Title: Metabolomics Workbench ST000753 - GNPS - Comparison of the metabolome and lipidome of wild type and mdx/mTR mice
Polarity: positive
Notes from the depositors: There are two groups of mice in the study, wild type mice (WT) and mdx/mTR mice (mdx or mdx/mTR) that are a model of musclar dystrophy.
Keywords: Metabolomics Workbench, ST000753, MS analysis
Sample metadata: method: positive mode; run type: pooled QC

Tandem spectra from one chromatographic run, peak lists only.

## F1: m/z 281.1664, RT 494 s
149.022,65|150.026,91|151.028,100|206.088,8|207.090,19|281.167,26

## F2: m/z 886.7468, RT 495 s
59.064,2|492.378,1|587.482,1|648.638,1|769.459,1|804.524,1|810.685,5|826.545,1|828.546,4|828.572,1|828.609,1|828.695,1|886.743,100

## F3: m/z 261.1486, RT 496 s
98.976,57|99.977,8|140.000,79|159.004,94|160.001,42|200.060,12|226.135,100

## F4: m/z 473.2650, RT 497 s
59.062,11|88.112,3|301.138,1|321.208,1|413.271,21|456.382,4|473.261,100

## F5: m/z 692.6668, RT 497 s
59.063,6|301.140,26|302.145,19|395.313,45|413.266,49|414.270,84|421.331,41|573.485,55|577.520,13|601.517,4|634.629,3|657.573,8|675.577,15|692.657,100

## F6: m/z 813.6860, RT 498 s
184.073,9|264.269,11|265.271,7|615.629,10|632.634,6|633.638,37|651.648,6|795.691,100|813.694,83

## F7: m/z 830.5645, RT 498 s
184.073,11|632.641,5|647.503,6|650.644,50|668.654,93|771.487,10|795.685,5|830.565,100

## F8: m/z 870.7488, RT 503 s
59.063,2|184.075,1|264.267,1|614.629,1|632.630,4|650.651,1|794.620,1|794.687,12|810.607,1|812.620,2|812.694,4|837.690,1|870.746,100

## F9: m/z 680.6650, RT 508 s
59.063,5|263.236,5|381.299,23|383.316,47|407.316,69|409.332,25|495.265,17|551.330,22|575.504,84|607.389,32|663.453,100|680.661,8

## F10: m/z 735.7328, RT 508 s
88.113,24|184.073,12|185.077,2|264.269,2|630.618,18|648.623,10|735.734,100

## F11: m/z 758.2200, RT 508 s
147.065,3|184.073,3|207.033,3|221.084,6|281.051,26|295.104,2|326.966,2|341.018,13|355.071,10|415.038,9|429.089,16|503.108,24|741.199,1|758.221,100

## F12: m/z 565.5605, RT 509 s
59.063,2|133.083,4|161.100,3|281.303,10|282.280,14|299.302,9|309.325,10|310.309,23|548.305,5|548.339,4|548.521,4|548.539,3|548.564,2|565.560,100

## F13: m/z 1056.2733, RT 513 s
267.000,1|281.052,3|297.085,1|341.017,3|355.071,12|371.101,16|429.087,7|445.120,12|503.108,2|519.139,2|1056.277,100

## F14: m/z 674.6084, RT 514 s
131.087,6|145.102,6|262.254,10|264.264,10|290.286,9|295.237,5|309.240,5|313.251,14|387.284,35|389.313,5|638.634,6|639.568,47|656.633,71|657.588,100

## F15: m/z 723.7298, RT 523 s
59.062,10|88.113,11|495.263,13|551.328,14|607.387,23|618.618,5|663.453,100|706.500,22|723.730,55

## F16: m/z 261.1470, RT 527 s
97.066,17|98.976,100|99.978,50|141.006,99|141.048,10|159.000,63|159.034,74|159.991,32|200.059,36|201.076,12

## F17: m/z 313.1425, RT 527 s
57.071,4|91.055,67|149.023,100|205.088,23|210.926,4|239.071,11|253.217,5|255.140,9|295.269,4|313.146,62

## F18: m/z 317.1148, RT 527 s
88.111,2|256.964,21|256.980,4|258.145,6|282.265,10|300.230,7|317.117,100

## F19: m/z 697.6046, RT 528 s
59.062,10|424.347,1|580.531,2|582.527,3|582.552,7|599.479,2|620.640,1|637.303,2|662.613,1|679.661,2|679.683,3|680.621,2|687.554,4|697.603,100

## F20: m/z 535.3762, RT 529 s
135.121,2|197.082,25|217.197,7|237.112,2|264.266,2|297.257,3|485.345,5|503.338,9|503.498,2|507.382,2|517.362,6|517.390,2|533.661,2|535.376,100

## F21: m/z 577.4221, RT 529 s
95.087,2|123.116,2|197.080,25|207.087,3|231.211,3|265.262,3|282.168,2|455.317,2|527.383,3|545.414,3|559.528,5|560.214,3|575.654,2|577.429,100

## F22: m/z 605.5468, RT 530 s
197.084,1|223.049,1|271.202,1|279.116,2|335.171,1|361.100,1|563.573,1|587.582,1|603.614,1|605.546,100

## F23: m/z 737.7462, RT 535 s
88.113,17|264.270,2|432.301,1|438.367,1|579.537,2|604.533,2|632.635,11|650.641,5|684.564,1|702.583,5|720.497,1|720.529,1|720.591,2|737.746,100

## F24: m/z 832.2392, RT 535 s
147.065,1|207.032,1|221.084,6|266.999,2|281.052,11|295.104,1|341.018,5|355.071,33|415.036,4|429.089,7|503.108,7|577.125,3|815.219,2|832.240,100

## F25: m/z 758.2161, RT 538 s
184.073,28|221.084,3|281.050,11|341.019,5|355.069,5|369.122,2|415.038,3|429.087,5|503.102,6|503.143,1|613.888,2|741.180,2|756.179,2|758.219,100

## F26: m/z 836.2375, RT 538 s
184.072,7|221.085,1|223.083,1|281.048,2|283.050,2|355.069,3|356.070,3|357.068,7|358.066,2|359.068,2|417.040,1|507.100,1|651.534,15|836.239,100

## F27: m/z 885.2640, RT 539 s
184.073,15|263.118,10|612.479,7|651.536,10|730.552,8|731.554,25|794.622,33|795.616,75|795.647,19|853.675,20|867.750,14|868.696,8|868.725,14|885.269,100

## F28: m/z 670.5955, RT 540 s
369.296,2|369.311,2|383.318,6|397.333,42|425.362,2|551.503,28|565.512,5|565.533,2|579.544,2|635.592,3|653.607,2|670.603,100

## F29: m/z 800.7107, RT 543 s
102.129,98|184.073,100|391.285,84|392.286,30|393.282,58|527.363,28|529.382,21|575.512,33|620.615,45|741.465,45|741.489,37|765.689,67|782.644,76|783.630,98

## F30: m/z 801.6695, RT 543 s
59.063,1|102.129,1|184.072,14|219.173,5|392.287,1|545.456,1|576.492,1|783.704,1|783.789,1|784.640,1|799.102,1|801.677,100

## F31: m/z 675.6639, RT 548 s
360.352,19|640.627,100|675.665,12

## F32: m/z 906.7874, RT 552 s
221.083,1|281.052,1|341.019,2|355.070,4|429.087,6|430.088,2|577.520,2|579.528,1|603.523,2|605.474,2|633.507,3|871.775,2|889.577,3|906.779,100

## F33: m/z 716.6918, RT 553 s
59.063,22|699.597,1|716.691,100

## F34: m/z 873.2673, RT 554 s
59.062,4|184.072,100|185.077,9|873.267,93

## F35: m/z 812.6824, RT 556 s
149.131,6|163.147,5|184.072,6|197.080,78|235.098,8|237.111,18|263.127,11|303.158,5|331.188,5|441.301,5|515.414,5|541.427,5|547.474,13|795.629,100

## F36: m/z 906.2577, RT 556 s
207.031,1|221.084,5|281.051,6|295.102,2|341.017,6|355.070,18|415.037,2|429.088,26|503.105,3|577.126,1|651.144,1|889.229,3|906.256,100

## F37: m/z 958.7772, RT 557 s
301.141,26|663.452,12|680.620,100

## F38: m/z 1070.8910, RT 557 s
413.266,83|663.449,25|680.623,92|1070.897,100

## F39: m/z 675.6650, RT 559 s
360.352,14|640.629,100|675.664,16

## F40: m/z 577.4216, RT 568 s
135.118,1|149.132,2|163.147,1|181.082,2|197.081,23|203.179,2|237.111,2|265.133,1|481.335,2|545.402,2|559.403,2|559.424,1|575.590,2|577.427,100

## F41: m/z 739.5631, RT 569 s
439.380,28|440.382,37|465.396,42|466.396,63|467.409,12|468.409,20|493.423,13|494.429,25|521.456,11|522.461,32|550.491,39|577.526,11|578.523,58|739.566,100

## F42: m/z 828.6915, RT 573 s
211.096,12|531.441,5|533.457,4|547.470,1|557.456,4|571.472,2|573.488,11|597.495,1|599.510,2|613.577,1|645.484,7|769.482,8|811.682,4|828.701,100

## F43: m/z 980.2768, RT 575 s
147.065,1|207.031,1|221.084,4|281.051,8|295.104,2|341.018,4|355.070,9|369.123,1|415.036,2|429.090,14|503.108,12|963.252,3|977.151,1|980.279,100

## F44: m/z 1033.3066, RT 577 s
69.048,2|71.062,6|821.683,4|824.467,2|938.537,5|938.565,6|948.718,3|968.595,2|989.468,2|998.015,2|998.659,4|1016.627,2|1016.670,3|1033.307,100

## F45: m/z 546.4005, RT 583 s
89.062,2|133.083,3|165.088,4|177.114,2|247.205,2|262.250,2|403.230,3|511.390,1|529.375,31|546.401,100

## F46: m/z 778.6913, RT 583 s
221.047,6|473.330,11|481.426,5|505.425,7|507.438,6|519.443,4|521.456,7|523.472,4|533.452,4|535.470,4|725.614,4|743.622,38|761.635,5|778.685,100

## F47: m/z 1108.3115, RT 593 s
71.060,25|71.070,13|782.571,4|824.644,9|849.707,28|850.686,10|911.482,40|950.731,87|983.493,10|995.536,55|1007.552,33|1025.574,100|1055.644,42|1073.628,10

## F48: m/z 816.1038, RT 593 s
184.075,100|185.074,11|355.066,20|758.581,22

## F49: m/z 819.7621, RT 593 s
519.439,19|520.443,33|521.455,49|522.458,82|524.472,16|545.455,26|546.459,51|547.471,53|548.474,100|573.487,37|574.491,89|576.506,38|602.521,30|802.700,33

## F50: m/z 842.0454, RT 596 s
551.502,82|823.822,100|824.746,100|842.040,51

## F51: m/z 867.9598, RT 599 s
184.071,7|523.470,100|563.811,8|579.522,9|580.521,11|595.465,30|595.490,8|612.878,9|623.507,29|780.806,9|809.570,16|809.602,9|850.748,10|851.715,15

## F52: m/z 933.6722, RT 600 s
587.501,6|588.507,11|851.713,4|875.709,72|916.751,6|933.670,100

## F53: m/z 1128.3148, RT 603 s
207.032,1|221.084,4|281.051,5|295.104,2|341.018,2|355.070,12|369.121,1|415.035,1|429.089,13|503.108,5|577.124,2|651.144,1|1111.288,5|1128.314,100

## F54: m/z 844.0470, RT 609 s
549.502,24|573.478,48|573.521,48|723.751,27|807.807,100

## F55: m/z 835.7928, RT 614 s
535.470,19|536.475,31|537.489,39|538.491,66|549.485,14|550.492,25|561.488,49|562.492,100|563.503,22|564.506,45|575.504,45|576.508,100|578.519,10|590.523,13

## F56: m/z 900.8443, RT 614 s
263.237,5|576.507,5|577.511,5|599.504,33|600.507,77|601.512,89|602.522,85|603.525,88|604.539,20|605.542,22|627.527,5|865.758,13|883.767,100|897.915,7

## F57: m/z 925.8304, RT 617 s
576.506,17|577.518,11|578.523,20|600.504,13|601.518,26|602.522,47|604.536,18|625.518,35|626.522,70|627.534,27|628.538,54|652.536,26|890.769,12|908.777,100

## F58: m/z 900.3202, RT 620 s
577.514,7|578.523,12|601.520,100|603.534,46|626.523,7|882.763,4|883.774,13

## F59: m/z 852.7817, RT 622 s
550.495,1|551.495,3|552.496,7|553.506,9|554.511,7|555.517,3|576.511,5|577.506,17|578.512,21|579.513,18|580.522,3|581.530,2|606.542,1|852.781,100

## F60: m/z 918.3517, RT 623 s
611.905,6|612.885,36|613.891,100|614.899,35|615.522,4|615.895,6|915.419,4|918.351,81
